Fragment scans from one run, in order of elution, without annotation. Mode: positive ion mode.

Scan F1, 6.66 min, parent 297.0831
pk 283.031 100
pk 280.729 43
pk 267.000 37
pk 91.058 24
pk 269.136 24
pk 286.905 20
pk 255.157 16
pk 108.876 11
pk 107.072 11
pk 87.108 10

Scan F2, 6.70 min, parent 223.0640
pk 220.195 100
pk 223.064 92
pk 220.223 90
pk 214.009 84
pk 213.183 57
pk 221.077 55
pk 211.007 53
pk 217.073 49
pk 216.231 49
pk 210.983 47

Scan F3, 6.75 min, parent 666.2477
pk 74.097 100
pk 57.071 12
pk 458.744 12
pk 281.890 12
pk 483.306 12
pk 291.293 12
pk 640.699 11
pk 368.048 10
pk 444.780 10
pk 284.194 9

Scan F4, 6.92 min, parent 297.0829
pk 283.031 100
pk 289.273 36
pk 280.718 32
pk 285.339 31
pk 267.000 30
pk 294.091 27
pk 294.122 21
pk 91.058 20
pk 261.086 18
pk 73.048 18

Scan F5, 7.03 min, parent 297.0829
pk 283.031 100
pk 285.342 63
pk 216.768 58
pk 280.747 54
pk 291.691 50
pk 215.235 44
pk 286.920 37
pk 267.002 36
pk 91.058 36
pk 264.906 31

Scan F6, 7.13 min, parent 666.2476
pk 74.097 100
pk 57.071 15
pk 528.914 13
pk 547.082 13
pk 303.091 12
pk 642.535 12
pk 540.948 11
pk 75.033 10
pk 72.877 9
pk 226.278 9

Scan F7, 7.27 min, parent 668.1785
pk 74.097 100
pk 91.058 38
pk 359.027 18
pk 73.048 17
pk 360.029 14
pk 57.071 13
pk 167.056 11
pk 300.062 8
pk 225.043 8
pk 432.440 7

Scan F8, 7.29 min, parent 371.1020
pk 91.058 100
pk 285.010 62
pk 287.351 40
pk 282.697 37
pk 73.048 35
pk 217.220 17
pk 292.143 13
pk 355.067 13
pk 278.135 13
pk 358.329 12

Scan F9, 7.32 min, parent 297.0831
pk 283.032 100
pk 289.273 60
pk 294.096 60
pk 285.344 55
pk 280.747 46
pk 280.717 38
pk 216.921 33
pk 266.998 29
pk 294.129 28
pk 274.012 25

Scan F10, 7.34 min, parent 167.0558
pk 167.056 100
pk 149.045 13
pk 164.979 12
pk 163.958 10
pk 84.960 8
pk 151.025 7
pk 150.130 7
pk 71.927 5

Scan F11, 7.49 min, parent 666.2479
pk 74.097 100
pk 217.211 17
pk 217.234 15
pk 655.198 11
pk 642.057 10
pk 57.071 9
pk 275.246 7
pk 73.929 7
pk 61.890 5

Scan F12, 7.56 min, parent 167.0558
pk 167.056 100
pk 84.960 13
pk 149.045 12
pk 164.981 9
pk 151.025 7
pk 143.977 7
pk 116.967 6
pk 163.955 5
pk 160.070 5
pk 159.878 4

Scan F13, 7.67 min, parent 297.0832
pk 283.030 100
pk 280.747 40
pk 285.340 39
pk 266.999 36
pk 281.052 32
pk 291.699 29
pk 294.121 27
pk 280.718 26
pk 91.058 25
pk 289.299 23

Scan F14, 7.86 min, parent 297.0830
pk 283.031 100
pk 294.094 94
pk 294.126 72
pk 285.347 67
pk 280.744 66
pk 289.266 61
pk 91.058 51
pk 294.886 49
pk 289.297 47
pk 217.747 45

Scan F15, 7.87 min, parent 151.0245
pk 151.025 100
pk 128.020 98
pk 93.070 96
pk 109.065 57
pk 81.071 56
pk 105.070 47
pk 123.081 47
pk 70.883 41
pk 107.086 38

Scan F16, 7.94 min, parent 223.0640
pk 223.063 100
pk 221.077 98
pk 217.773 79
pk 220.210 76
pk 213.175 60
pk 217.066 56
pk 216.239 45
pk 209.011 40
pk 214.831 33
pk 217.800 32

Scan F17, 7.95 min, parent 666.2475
pk 74.097 100
pk 57.071 11
pk 222.112 4

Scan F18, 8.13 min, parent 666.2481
pk 74.097 100
pk 57.071 13
pk 108.135 5
pk 163.915 5
pk 216.131 4

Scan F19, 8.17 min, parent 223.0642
pk 223.064 100
pk 217.786 95
pk 220.206 91
pk 216.240 69
pk 221.091 51
pk 221.062 43
pk 220.946 36
pk 91.058 34
pk 217.086 33
pk 218.785 33

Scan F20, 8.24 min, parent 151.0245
pk 128.019 100
pk 93.070 95
pk 109.065 89
pk 151.025 61
pk 133.102 61
pk 81.071 51
pk 105.070 50
pk 100.025 46
pk 146.030 40
pk 109.102 35

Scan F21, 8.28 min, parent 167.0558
pk 167.056 100
pk 149.045 16
pk 84.960 16
pk 69.071 10
pk 151.024 7
pk 98.985 6
pk 107.086 6
pk 143.978 4
pk 116.967 4

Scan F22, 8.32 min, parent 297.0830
pk 283.031 100
pk 280.751 55
pk 267.001 48
pk 285.340 40
pk 280.719 38
pk 281.054 32
pk 289.288 29
pk 91.058 26
pk 281.128 25
pk 184.860 24

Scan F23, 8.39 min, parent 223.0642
pk 220.222 100
pk 217.077 61
pk 223.064 54
pk 216.231 39
pk 220.194 32
pk 213.173 23
pk 220.934 20
pk 210.204 20
pk 214.003 19
pk 211.814 17

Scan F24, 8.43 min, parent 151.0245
pk 128.020 100
pk 151.025 80
pk 93.071 73
pk 146.030 50
pk 100.025 44
pk 81.071 43
pk 123.081 42
pk 105.070 41
pk 109.065 40
pk 95.086 40

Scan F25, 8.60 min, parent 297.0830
pk 283.032 100
pk 280.725 60
pk 291.693 50
pk 267.002 41
pk 280.756 33
pk 286.916 30
pk 230.988 28
pk 292.275 27
pk 264.887 26
pk 221.867 22

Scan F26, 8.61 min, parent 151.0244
pk 151.024 100
pk 128.020 74
pk 93.071 64
pk 146.030 52
pk 100.025 47
pk 81.071 40
pk 123.081 36
pk 105.004 31
pk 109.065 30
pk 133.064 27

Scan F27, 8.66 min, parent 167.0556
pk 167.056 100
pk 149.045 14
pk 84.960 12
pk 151.024 5
pk 93.862 3

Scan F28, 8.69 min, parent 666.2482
pk 74.097 100
pk 217.226 25
pk 57.071 13
pk 303.320 7
pk 167.970 4

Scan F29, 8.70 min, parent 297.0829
pk 283.031 100
pk 294.096 41
pk 91.058 37
pk 294.131 36
pk 266.998 33
pk 291.688 31
pk 285.350 31
pk 280.739 27
pk 289.277 21
pk 73.048 18

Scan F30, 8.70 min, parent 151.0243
pk 151.024 100
pk 128.020 87
pk 93.070 55
pk 100.025 51
pk 105.071 45
pk 118.036 42
pk 105.004 37
pk 146.030 37
pk 95.086 35
pk 109.065 34

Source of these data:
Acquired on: Q Exactive HF
Preparation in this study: Methanol extract or standards injected on Kinetex C18 micro-flow column (150x1 mm) with water/acetonitrile 0.1% formic acid gradient; post-column ammonium acetate make-up and chymotrypsin infusion; Q Exactive HF, positive mode.
Run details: run type: standard
Title: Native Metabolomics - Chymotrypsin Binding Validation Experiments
